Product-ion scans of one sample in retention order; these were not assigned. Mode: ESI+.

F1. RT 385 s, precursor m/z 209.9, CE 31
m/z (Th)     abundance
139.1        4
164.1        6
167.1        3
177.9        100

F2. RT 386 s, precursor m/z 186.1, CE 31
m/z (Th)     abundance
110.1        85
111.2        11
139.1        19
141.1        17
143.0        22
149.2        12
153.2        23
154.0        72
155.0        12
157.1        25
167.0        100
168.1        34
169.0        58
170.1        45

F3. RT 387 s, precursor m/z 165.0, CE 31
m/z (Th)     abundance
118.0        13
132.0        56
133.0        100
134.0        33
149.9        3

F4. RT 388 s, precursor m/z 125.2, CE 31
m/z (Th)     abundance
93.1         12
107.0        100
125.1        12

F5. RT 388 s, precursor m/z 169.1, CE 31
m/z (Th)     abundance
95.1         3
107.2        7
109.2        4
123.1        17
125.0        4
133.2        3
137.0        75
140.1        4
141.1        49
149.0        3
150.3        21
151.1        100
152.1        8
154.9        3

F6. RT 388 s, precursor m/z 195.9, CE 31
m/z (Th)     abundance
163.9        100

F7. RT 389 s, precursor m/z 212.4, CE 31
m/z (Th)     abundance
150.2        13
166.1        11
167.1        14
168.2        7
169.1        13
171.1        9
177.2        10
179.9        74
181.0        53
184.2        17
185.0        9
194.1        32
195.0        100
199.0        10

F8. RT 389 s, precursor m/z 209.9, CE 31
m/z (Th)     abundance
139.0        3
163.0        4
164.0        6
177.9        100

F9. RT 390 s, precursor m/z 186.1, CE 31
m/z (Th)     abundance
110.2        69
111.2        11
139.1        20
140.1        12
141.1        13
143.0        23
149.2        9
153.9        35
157.1        29
158.2        9
167.1        100
168.2        34
169.1        64
170.1        81

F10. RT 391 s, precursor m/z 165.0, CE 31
m/z (Th)     abundance
118.0        14
132.0        59
133.0        100
134.0        35
149.9        3

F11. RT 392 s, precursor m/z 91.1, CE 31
m/z (Th)     abundance
59.0         12
61.1         14
62.2         10
63.2         21
72.3         30
73.1         100
74.1         36
79.0         13

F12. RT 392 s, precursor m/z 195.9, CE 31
m/z (Th)     abundance
164.1        100

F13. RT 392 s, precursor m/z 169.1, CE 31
m/z (Th)     abundance
107.1        8
109.2        7
123.1        20
125.1        3
137.0        50
140.2        5
141.2        64
149.1        5
150.3        22
151.1        100
152.1        9

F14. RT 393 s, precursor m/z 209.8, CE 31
m/z (Th)     abundance
139.2        4
163.0        7
164.0        6
167.1        3
177.9        100

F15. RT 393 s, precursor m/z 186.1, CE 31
m/z (Th)     abundance
110.1        77
123.2        10
139.1        21
140.1        11
141.0        15
143.0        21
153.2        15
154.0        19
155.0        11
157.1        30
167.1        100
168.0        40
169.0        76
170.0        70

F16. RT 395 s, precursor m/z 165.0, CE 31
m/z (Th)     abundance
118.0        13
132.0        55
133.0        100
134.0        32
149.9        3

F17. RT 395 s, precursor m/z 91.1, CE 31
m/z (Th)     abundance
59.2         7
62.2         14
72.0         16
73.2         100
73.9         4
79.3         12

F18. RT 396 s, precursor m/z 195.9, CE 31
m/z (Th)     abundance
164.1        100

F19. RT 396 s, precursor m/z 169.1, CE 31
m/z (Th)     abundance
95.2         4
107.1        9
109.2        5
123.2        19
136.3        4
137.1        38
140.2        5
141.1        58
149.1        6
150.3        27
151.1        100
152.2        8

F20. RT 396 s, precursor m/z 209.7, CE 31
m/z (Th)     abundance
139.1        5
163.1        7
164.1        7
167.0        4
177.9        100

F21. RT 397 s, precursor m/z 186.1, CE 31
m/z (Th)     abundance
110.1        79
120.1        13
123.2        12
139.2        17
140.1        11
141.1        11
143.0        24
151.2        14
154.1        21
157.1        24
167.1        100
168.2        38
169.0        82
170.0        94

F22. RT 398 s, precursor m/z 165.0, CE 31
m/z (Th)     abundance
118.0        18
132.0        71
133.0        100
134.0        39
135.0        3
149.9        5

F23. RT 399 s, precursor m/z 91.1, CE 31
m/z (Th)     abundance
58.6         6
61.1         4
61.8         4
63.0         6
72.2         64
73.1         100
74.1         8
79.1         14

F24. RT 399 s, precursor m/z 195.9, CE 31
m/z (Th)     abundance
164.1        100

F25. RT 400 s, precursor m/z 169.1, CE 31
m/z (Th)     abundance
107.2        8
109.1        6
123.1        19
137.0        26
140.2        7
141.1        57
149.0        6
150.2        19
151.1        100
152.2        6

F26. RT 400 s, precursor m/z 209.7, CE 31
m/z (Th)     abundance
139.2        4
163.1        7
164.1        7
167.1        5
177.9        100

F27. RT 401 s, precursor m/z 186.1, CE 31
m/z (Th)     abundance
95.0         10
110.1        69
123.1        12
139.1        16
143.0        19
149.1        9
151.2        11
153.1        13
154.0        10
157.0        22
167.1        100
168.1        31
169.0        77
170.0        74

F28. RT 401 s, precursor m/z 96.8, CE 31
m/z (Th)     abundance
55.0         4
69.1         8
79.1         100
97.1         5

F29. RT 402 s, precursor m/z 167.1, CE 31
m/z (Th)     abundance
107.1        6
120.2        29
121.1        26
123.0        11
125.1        4
134.0        7
135.0        100
136.0        5
138.1        9
139.0        19
148.2        8
149.1        50
150.1        5
153.0        5

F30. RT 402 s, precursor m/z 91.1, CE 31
m/z (Th)     abundance
58.9         16
61.1         12
71.0         4
72.4         21
73.1         100
79.3         3
91.1         11

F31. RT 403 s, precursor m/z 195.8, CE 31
m/z (Th)     abundance
164.0        100

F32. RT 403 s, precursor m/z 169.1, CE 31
m/z (Th)     abundance
107.2        8
109.1        5
123.1        17
137.0        15
140.2        5
141.1        54
149.0        4
150.1        12
151.1        100
152.1        7

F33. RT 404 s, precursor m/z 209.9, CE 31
m/z (Th)     abundance
163.0        4
164.0        6
167.1        3
177.9        100

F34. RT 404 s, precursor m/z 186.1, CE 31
m/z (Th)     abundance
95.0         10
104.2        10
110.1        48
111.1        8
120.0        12
123.2        12
139.1        15
143.1        22
153.1        8
157.0        21
167.1        85
168.2        33
169.1        73
170.0        100

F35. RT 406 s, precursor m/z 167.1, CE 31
m/z (Th)     abundance
105.2        6
107.1        8
120.1        52
121.2        45
123.2        15
125.2        10
134.1        10
135.0        100
136.0        6
138.2        13
139.1        30
148.1        13
149.0        76
150.1        9

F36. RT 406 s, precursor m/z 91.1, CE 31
m/z (Th)     abundance
73.1         100
74.3         5

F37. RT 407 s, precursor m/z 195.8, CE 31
m/z (Th)     abundance
163.9        100

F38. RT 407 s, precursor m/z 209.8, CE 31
m/z (Th)     abundance
139.1        4
163.1        5
164.0        6
167.1        3
177.9        100

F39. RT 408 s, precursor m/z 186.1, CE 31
m/z (Th)     abundance
77.1         7
95.1         10
104.1        11
110.1        40
120.1        14
123.2        10
139.2        14
143.0        15
149.1        7
157.1        18
167.1        66
168.2        25
169.0        55
170.0        100

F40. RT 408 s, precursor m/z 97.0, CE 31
m/z (Th)     abundance
55.1         3
69.2         9
79.1         100
97.0         3

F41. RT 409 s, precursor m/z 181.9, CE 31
m/z (Th)     abundance
133.2        50
134.1        100
135.1        41
136.2        7
149.0        72
150.0        6
154.1        5
162.0        3
163.1        10
164.0        11

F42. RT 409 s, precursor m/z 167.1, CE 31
m/z (Th)     abundance
105.0        9
107.2        10
120.1        54
121.2        49
123.1        19
125.1        12
130.1        6
134.1        11
135.0        59
138.1        20
139.1        31
148.0        9
149.0        100
150.1        10

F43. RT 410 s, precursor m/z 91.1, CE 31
m/z (Th)     abundance
72.2         6
73.2         100
75.2         4

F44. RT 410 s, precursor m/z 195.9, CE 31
m/z (Th)     abundance
163.9        100
177.1        4
178.0        4

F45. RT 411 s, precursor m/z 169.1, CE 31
m/z (Th)     abundance
107.2        8
109.1        6
123.1        17
137.0        8
140.3        6
141.1        53
150.2        15
151.1        100
152.1        7

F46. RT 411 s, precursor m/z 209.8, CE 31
m/z (Th)     abundance
139.1        6
163.0        8
164.0        7
167.1        7
177.9        100
179.7        4
191.2        4

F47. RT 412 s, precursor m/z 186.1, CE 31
m/z (Th)     abundance
95.1         9
104.0        7
110.1        32
120.1        14
123.1        11
139.1        15
140.1        6
143.1        17
151.0        7
157.0        11
167.0        58
168.3        32
169.1        56
170.0        100

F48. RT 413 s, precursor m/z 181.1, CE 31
m/z (Th)     abundance
133.2        53
134.1        100
135.1        33
149.1        79
152.1        6
153.1        5
162.1        9
163.1        22
164.1        5

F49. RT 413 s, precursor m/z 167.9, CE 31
m/z (Th)     abundance
105.1        5
107.1        8
109.1        3
121.2        23
122.1        8
123.1        12
125.2        9
126.2        3
135.0        17
139.0        24
140.1        15
149.2        46
150.0        100
151.1        15

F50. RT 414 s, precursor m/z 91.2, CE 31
m/z (Th)     abundance
73.1         100
75.1         5

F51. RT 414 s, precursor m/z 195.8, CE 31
m/z (Th)     abundance
149.0        4
152.1        3
163.2        12
164.0        100
167.1        3
177.1        10
178.0        16
179.1        3

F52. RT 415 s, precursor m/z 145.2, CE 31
m/z (Th)     abundance
85.1         29
98.2         3
99.1         25
102.0        11
103.1        4
127.1        100

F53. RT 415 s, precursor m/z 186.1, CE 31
m/z (Th)     abundance
95.1         10
104.2        11
110.1        38
120.0        13
123.1        12
139.1        14
140.1        7
142.9        23
151.3        7
157.1        15
167.1        66
168.2        27
169.0        52
170.0        100

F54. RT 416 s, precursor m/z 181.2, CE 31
m/z (Th)     abundance
133.2        60
134.1        100
135.1        31
136.2        3
149.0        35
152.1        4
162.1        8
163.1        17
164.1        5

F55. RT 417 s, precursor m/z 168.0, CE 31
m/z (Th)     abundance
105.1        4
107.2        4
109.1        3
121.2        18
122.2        12
123.2        8
125.1        5
134.9        6
138.9        17
140.2        15
149.2        44
150.0        100
151.1        15

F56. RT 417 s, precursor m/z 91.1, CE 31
m/z (Th)     abundance
63.1         4
72.3         10
73.1         100

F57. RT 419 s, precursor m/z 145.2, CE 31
m/z (Th)     abundance
85.1         26
98.2         5
99.1         25
102.1        12
103.2        4
127.0        100

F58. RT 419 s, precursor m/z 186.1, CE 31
m/z (Th)     abundance
95.0         11
104.1        11
110.1        41
120.1        14
123.1        15
139.1        14
140.2        7
142.9        24
151.2        8
157.1        16
167.1        57
168.3        35
169.1        68
170.0        100

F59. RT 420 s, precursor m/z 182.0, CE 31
m/z (Th)     abundance
133.2        49
134.1        100
135.1        41
136.2        6
149.0        6
163.2        17
164.0        48
165.2        3

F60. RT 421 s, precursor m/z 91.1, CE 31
m/z (Th)     abundance
73.1         100

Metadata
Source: Rattus norvegicus
Mass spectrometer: Thermo Q Exactive Orbitrap
Study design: Study of cerebral metabolite pools in rat brain after acute cocaine injection and after withdrawal following repeated cocaine, compared with controls.
Material: brain tissue
Method: positive mode, reversed phase C18-PFP
Sample: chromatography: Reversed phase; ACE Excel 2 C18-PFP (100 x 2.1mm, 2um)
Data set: Cocaine administration and withdrawal
Repository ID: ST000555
